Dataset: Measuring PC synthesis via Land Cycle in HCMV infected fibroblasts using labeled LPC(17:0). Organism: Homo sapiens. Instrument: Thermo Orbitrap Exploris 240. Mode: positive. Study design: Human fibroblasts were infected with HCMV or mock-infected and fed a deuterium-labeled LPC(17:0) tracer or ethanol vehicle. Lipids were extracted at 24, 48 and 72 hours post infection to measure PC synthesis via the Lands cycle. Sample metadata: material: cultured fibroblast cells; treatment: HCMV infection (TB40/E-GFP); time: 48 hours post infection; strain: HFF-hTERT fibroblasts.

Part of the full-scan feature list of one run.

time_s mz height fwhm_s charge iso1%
86 573.6326 8.3e4 19 - -
86 370.7409 6.4e4 18 - -
86 663.5166 5.4e4 7 - -
86 775.4890 3.1e5 15 - -
86 774.5278 2.6e5 12 - -
86 606.5692 2.2e5 15 - -
86 767.5757 1.7e5 10 - -
86 604.5723 1.6e5 16 - -
86 773.4919 1.4e5 12 - -
86 1014.2755 1.4e5 11 - -
86 488.6551 1.4e5 22 - -
86 550.6078 1.3e5 14 - -
86 372.7378 1.3e5 17 - -
86 776.5245 1.3e5 14 - -
86 1291.2007 1.2e5 10 - -
86 693.5435 1.2e5 11 - -
86 762.6198 1.2e5 11 - -
86 844.3939 1.1e5 16 - -
86 631.5911 9.6e4 21 - -
86 797.5527 9.2e4 11 - -
86 1283.2868 8.4e4 7 - -
86 1294.1597 8.3e4 8 - -
86 254.8236 8.1e4 19 - -
86 753.4619 7.6e4 12 - -
86 1281.2902 7.0e4 11 - -
86 766.6139 6.7e4 8 - -
86 846.3906 6.3e4 14 - -
86 1299.1889 6.1e4 11 - -
86 1278.3322 6.0e4 11 - -
86 989.3269 5.4e4 12 - -
86 803.5433 5.3e4 9 - -
87 780.4444 5.9e5 15 1 19
87 840.3996 3.1e5 7 - -
87 1308.0640 3.0e5 12 - -
87 770.5336 2.3e5 12 - -
87 724.4831 2.2e5 10 - -
87 608.5663 2.1e5 12 - -
87 664.5277 2.0e5 17 1 27
87 838.4027 1.6e5 11 - -
87 430.6965 1.6e5 21 - -
87 788.4326 1.5e5 16 - -
87 1018.2697 1.4e5 12 - -
87 1298.1533 1.3e5 11 - -
87 726.4802 1.3e5 9 - -
87 546.6138 1.1e5 15 - -
87 810.4225 1.1e5 7 - -
87 662.5306 1.1e5 13 - -
87 1302.0734 1.0e5 12 - -
87 925.3771 9.9e4 20 - -
87 755.6674 9.8e4 6 - -
87 1290.2395 9.7e4 9 - -
87 1289.2034 9.1e4 7 - -
87 1286.2455 8.7e4 11 - -
87 754.4606 8.6e4 7 - -
87 689.5494 8.5e4 12 - -
87 1297.1914 8.0e4 9 - -
87 1012.2783 7.8e4 12 - -
87 778.5217 7.5e4 9 - -
87 783.4770 7.2e4 11 - -
87 1323.1747 6.8e4 16 - -
87 1076.2287 6.8e4 12 - -
87 752.7090 6.7e4 8 - -
87 780.9621 6.5e4 7 1 67
87 1101.2507 6.3e4 19 - -
87 836.4056 6.2e4 13 - -
87 809.4237 6.2e4 12 - -
87 494.6462 5.9e4 16 - -
87 758.6256 5.8e4 11 - -
87 1287.2808 5.5e4 10 - -
87 753.6703 5.4e4 9 - -
87 1313.2646 5.3e4 13 - -
88 777.4861 3.4e5 11 1 22
88 786.4355 3.3e5 13 - -
88 1310.0612 3.0e5 9 - -
88 956.3169 3.0e5 11 1 13
88 1306.0673 2.7e5 12 - -
88 778.4474 2.7e5 16 1 22
88 666.5248 2.2e5 14 - -
88 842.3968 2.0e5 12 - -
88 960.3111 1.9e5 11 - -
88 902.3522 1.9e5 11 - -
88 548.6108 1.8e5 16 - -
88 900.3552 1.7e5 13 - -
88 1305.1054 1.7e5 8 - -
88 1304.0704 1.7e5 12 - -
88 1016.2725 1.5e5 11 - -
88 432.6935 1.5e5 21 - -
88 765.5784 1.5e5 12 - -
88 1296.1563 1.4e5 10 - -
88 1314.0555 1.4e5 10 - -
88 668.5219 1.2e5 18 - -
88 804.5056 1.2e5 17 - -
88 1300.1497 1.2e5 10 - -
88 1299.1152 1.1e5 10 - -
88 764.6167 1.1e5 12 - -
88 1307.1029 1.1e5 12 - -
88 950.8805 1.0e5 5 - -
88 981.3387 1.0e5 7 - -
88 517.6711 9.9e4 15 - -
88 802.5086 9.8e4 21 - -
88 515.6740 9.7e4 18 - -
88 1302.1468 9.7e4 10 - -
88 813.4544 9.5e4 19 - -
88 794.5941 9.1e4 6 - -
88 927.3741 9.0e4 16 - -
88 1288.2430 8.9e4 12 - -
88 610.5634 8.8e4 17 - -
88 635.5852 8.7e4 19 - -
88 1320.2166 8.3e4 12 - -
88 723.4847 8.1e4 12 - -
88 923.3800 8.0e4 19 - -
88 1051.3277 7.8e4 6 - -
88 1310.3065 7.3e4 8 - -
88 778.9656 7.3e4 6 - -
88 428.6995 7.1e4 37 - -
88 577.6267 7.0e4 20 - -
88 1072.2343 6.8e4 7 - -
88 1316.0520 6.8e4 13 - -
88 751.4649 6.8e4 6 - -
88 1309.0998 6.8e4 12 - -
88 1285.2832 6.6e4 8 - -
88 869.4155 6.5e4 20 - -
88 789.6386 6.4e4 12 - -
88 486.6581 6.2e4 7 - -
88 759.6615 6.2e4 14 - -
88 1292.2362 6.1e4 14 - -
88 954.3566 6.1e4 12 - -
88 955.8364 6.0e4 7 - -
88 1099.2538 5.9e4 20 - -
88 1304.1438 5.9e4 8 - -
88 751.5017 5.8e4 25 - -
88 1322.2141 5.6e4 14 - -
88 791.6358 5.4e4 7 - -
88 750.4666 5.3e4 5 - -
88 737.9927 5.2e4 6 - -
88 795.5554 5.2e4 14 - -
89 772.5307 3.2e5 10 - -
89 898.3581 2.0e5 16 - -
89 954.3201 1.7e5 10 - -
89 896.3612 1.7e5 12 - -
89 490.6522 1.6e5 24 - -
89 1301.1119 1.5e5 11 - -
89 256.8206 1.4e5 19 - -
89 805.4663 1.4e5 25 - -
89 1293.1982 1.2e5 9 - -
89 633.5881 1.2e5 18 - -
89 575.6296 1.0e5 23 - -
89 457.7155 1.0e5 15 - -
89 763.5813 1.0e5 11 - -
89 1331.0894 9.6e4 12 - -
89 812.4194 9.6e4 8 1 80
89 1068.3144 9.5e4 11 - -
89 374.7350 9.5e4 21 - -
89 760.6229 9.1e4 16 - -
89 865.4214 9.0e4 12 1 50
89 955.3555 9.0e4 6 - -
89 720.4889 8.9e4 9 1 51
89 771.5697 8.9e4 12 - -
89 399.7570 8.7e4 17 - -
89 1366.0228 8.7e4 9 - -
89 952.3229 8.5e4 7 - -
89 801.5464 8.2e4 22 - -
89 1330.1277 8.1e4 13 - -
89 1328.1303 7.9e4 12 - -
89 776.4503 7.8e4 12 - -
89 950.3994 7.7e4 11 - -
89 1339.0768 7.7e4 12 - -
89 749.5047 7.3e4 23 - -
89 1132.1895 7.2e4 11 - -
89 1315.2622 6.7e4 13 - -
89 1326.1337 6.7e4 11 - -
89 695.5405 6.4e4 10 - -
89 953.3584 6.2e4 12 - -
89 776.4874 6.2e4 6 - -
89 1303.3534 5.9e4 10 - -
89 800.5106 5.9e4 12 - -
89 397.7599 5.9e4 23 - -
89 1332.1244 5.9e4 17 - -
89 1047.2859 5.8e4 12 - -
89 952.3965 5.7e4 12 - -
89 544.6167 5.6e4 12 - -
89 921.3830 5.5e4 7 - -
89 796.5913 5.5e4 21 - -
89 1341.0740 5.5e4 14 - -
90 1312.0586 2.2e5 12 - -
90 809.4604 2.1e5 25 - -
90 769.5727 1.4e5 12 - -
90 1295.1946 1.3e5 7 - -
90 768.5367 1.1e5 11 - -
90 799.5494 1.1e5 13 - -
90 1333.0864 1.1e5 12 - -
90 492.6493 1.1e5 12 - -
90 983.3360 1.1e5 17 - -
90 1327.1700 1.0e5 7 - -
90 811.4209 9.6e4 9 - -
90 1041.2950 8.7e4 17 - -
90 1020.2668 8.1e4 12 - -
90 552.6048 7.5e4 15 - -
90 1325.1722 7.5e4 15 - -
90 1368.0204 7.0e4 12 - -
90 520.3326 6.9e4 15 - -
90 841.3981 6.9e4 9 - -
90 1314.2994 6.6e4 7 - -
90 1308.3086 6.3e4 11 - -
90 870.3774 6.0e4 8 1 66
90 1305.3503 5.5e4 7 - -
90 1316.2224 5.2e4 12 - -
91 867.4187 1.2e5 12 - -
91 962.3082 1.1e5 13 - -
91 987.3299 8.5e4 16 - -
91 752.4636 8.3e4 8 - -
91 258.8177 7.2e4 24 - -
91 1134.1865 6.8e4 12 - -
91 753.4987 6.6e4 11 - -
91 747.5082 6.5e4 7 - -
91 1074.2317 6.4e4 13 - -
91 964.3051 6.4e4 11 - -
91 894.3640 6.1e4 12 - -
91 794.9522 5.4e4 12 - -
91 787.6417 5.4e4 12 - -
91 839.4012 5.4e4 10 - -
91 1276.3343 5.2e4 10 - -
91 781.4800 1.7e5 12 - -
91 722.4859 1.5e5 10 - -
91 1303.1090 1.5e5 13 - -
91 1337.0801 1.3e5 11 - -
91 1043.2917 1.1e5 20 - -
91 985.3330 1.1e5 17 - -
91 691.5464 1.0e5 20 - -
91 434.6906 9.5e4 13 - -
91 459.7125 8.7e4 13 - -
91 335.1059 8.2e4 8 - -
91 792.5972 7.8e4 12 - -
91 1045.2889 7.7e4 18 - -
91 1039.2981 7.4e4 17 - -
91 757.6644 7.4e4 11 - -
91 1318.2203 6.9e4 12 - -
91 455.7185 5.8e4 25 - -
91 948.4031 5.7e4 9 - -
91 1370.0168 5.7e4 15 - -
91 1311.2669 5.3e4 8 - -
92 807.4634 2.0e5 25 - -
92 811.4573 1.5e5 25 - -
92 1335.0835 1.2e5 13 - -
92 1364.0263 6.2e4 9 - -
92 251.0887 5.6e4 5 - -
93 520.1688 1.3e5 18 - -
93 806.5022 7.7e4 25 - -
93 231.1203 6.4e4 14 - -
94 217.1046 1.4e5 14 - -
94 257.0995 1.3e5 21 - -
94 357.0878 6.2e4 9 - -
94 792.4706 6.2e4 23 - -
94 795.9511 6.2e4 11 - -
95 229.1046 5.4e5 16 1 11
95 834.4822 6.2e4 25 - -
95 355.0634 6.0e4 8 - -
95 273.1307 5.8e4 15 - -
95 1362.1018 5.4e4 13 - -
95 216.9226 1.2e5 20 - -
95 211.0941 1.2e5 20 - -
95 226.9515 1.0e5 21 - -
95 201.0905 9.9e4 15 - -
95 289.1620 9.2e4 11 - -
95 904.3492 5.9e4 16 - -
95 471.2141 5.3e4 30 - -
95 335.1252 5.2e4 24 - -
96 287.1464 2.7e5 15 1 19
96 353.2223 1.6e5 21 1 30
96 357.2828 1.2e5 23 - -
96 245.0974 1.1e5 11 - -
96 790.4731 5.5e4 8 - -
96 303.1391 5.4e4 11 - -
97 223.0940 1.1e5 18 - -
97 239.0890 8.4e4 19 - -
97 209.0784 8.3e4 22 - -
97 271.1151 6.1e4 21 - -
97 794.4675 5.7e4 22 - -
97 712.6747 5.3e4 8 - -
98 413.2662 1.1e5 24 1 29
98 316.1777 8.2e4 11 - -
98 258.1359 7.0e4 16 - -
98 251.0890 6.9e4 12 - -
98 254.1726 5.5e4 4 - -
98 836.4790 5.4e4 24 - -
99 317.1742 3.5e5 13 1 15
99 259.1323 2.0e5 13 - -
99 233.0784 1.8e5 10 - -
99 345.1883 1.4e5 13 - -
99 329.1933 1.4e5 18 - -
99 253.1046 1.2e5 11 - -
99 425.2145 6.8e4 21 - -
99 227.0892 5.4e4 19 - -
100 356.2795 5.4e5 21 - -
100 213.1097 1.2e5 14 - -
100 217.1070 9.3e4 26 - -
100 279.1201 6.6e4 10 - -
100 403.2302 5.5e4 8 - -
100 235.0940 3.5e5 21 - -
100 257.1359 3.4e5 12 - -
100 281.1747 2.1e5 7 - -
100 271.1515 1.1e5 13 - -
100 470.2019 9.0e4 9 - -
100 375.2159 8.5e4 10 - -
100 238.1413 7.2e4 15 - -
100 388.2542 6.0e4 16 - -
100 244.1010 5.2e4 12 - -
101 252.1570 2.1e5 16 - -
101 483.2715 8.2e4 25 - -
102 225.1097 2.2e5 20 - -
102 265.1409 1.3e5 20 - -
102 370.2951 1.1e5 10 - -
102 431.0946 9.4e4 22 - -
102 227.1253 8.2e4 20 - -
102 359.2043 8.2e4 17 - -
103 255.1202 1.1e5 10 - -
103 267.1202 8.6e4 23 - -
103 281.1358 7.4e4 21 - -
103 311.1464 6.6e4 16 - -
103 347.1463 6.4e4 24 - -
104 389.2510 6.7e5 14 1 26
104 250.1777 3.4e5 13 1 12
104 315.1776 2.8e5 16 - -
104 489.2246 1.2e5 26 - -
104 237.1097 1.1e5 21 - -
104 453.1755 8.4e4 25 - -
104 269.1358 8.2e4 20 - -
104 243.1202 8.0e4 18 - -
104 456.3167 6.7e4 25 - -
104 236.0974 5.3e4 17 - -
105 282.2038 2.9e5 14 1 18
105 382.2800 8.3e4 25 - -
105 790.4733 6.6e4 7 - -
105 321.0943 5.8e4 15 - -
105 313.1620 5.6e4 14 - -
105 442.2280 5.5e4 26 - -
105 423.2142 1.4e5 24 1 29
105 282.1780 5.3e4 22 - -
106 233.0784 1.1e5 10 - -
106 398.2749 8.7e4 12 - -
106 293.1720 7.4e4 16 - -
106 333.1307 6.7e4 18 - -
107 255.1565 6.5e4 16 - -
108 226.1801 1.9e5 24 - -
108 373.2196 1.3e5 12 - -
108 239.1253 9.6e4 26 - -
108 498.3636 5.2e4 21 - -
109 425.3108 1.8e5 25 - -
109 447.2928 1.4e5 12 - -
109 209.1148 1.2e5 19 - -
109 241.1046 1.1e5 20 - -
109 219.0967 7.7e4 16 - -
109 363.1566 6.3e4 23 - -
109 335.1464 5.3e4 27 - -
109 261.1096 2.2e5 12 - -
109 251.1253 1.5e5 18 - -
109 412.2905 1.2e5 28 - -
109 295.1514 7.6e4 21 - -
109 834.2374 6.6e4 8 - -
110 501.3826 4.4e5 28 - -
110 505.3346 1.0e5 7 - -
110 265.1772 8.9e4 7 - -
110 514.3584 8.7e4 24 - -
110 221.1166 5.2e4 10 - -
112 483.3527 9.9e4 25 - -
112 217.0811 9.2e4 18 - -
112 381.1672 8.7e4 24 - -
112 279.1564 7.9e4 18 - -
112 253.1409 7.9e4 8 - -
113 440.2120 3.0e5 8 1 31
113 319.1514 2.4e5 19 1 20
113 223.1304 1.2e5 14 - -
113 207.1743 1.1e5 17 - -
113 211.1305 7.6e4 14 - -
113 363.1777 5.2e4 20 - -
114 441.2247 2.1e5 24 - -
114 317.1358 1.9e5 9 - -
114 345.2034 1.2e5 10 - -
114 277.1407 1.0e5 11 - -
114 823.3140 8.7e4 6 1 60
114 239.1617 8.7e4 4 - -
114 507.1989 7.3e4 5 - -
114 209.1536 6.8e4 36 - -
114 283.1514 6.8e4 25 - -
114 307.1877 6.7e4 19 - -
114 311.2191 6.5e4 7 - -
114 225.1464 6.0e4 20 - -
114 440.3218 5.9e4 30 - -
114 247.1071 5.3e4 14 - -
114 281.1747 2.1e5 13 - -
114 237.1461 1.2e5 21 - -
114 361.1984 1.1e5 16 - -
114 245.0784 9.3e4 19 - -
114 309.2033 8.6e4 12 - -
114 267.1565 7.8e4 22 - -
114 365.1570 7.1e4 10 - -
114 254.2114 6.7e4 8 - -
114 271.1903 5.6e4 16 - -
115 274.2740 1.6e5 5 - -
115 368.2644 1.3e5 28 - -
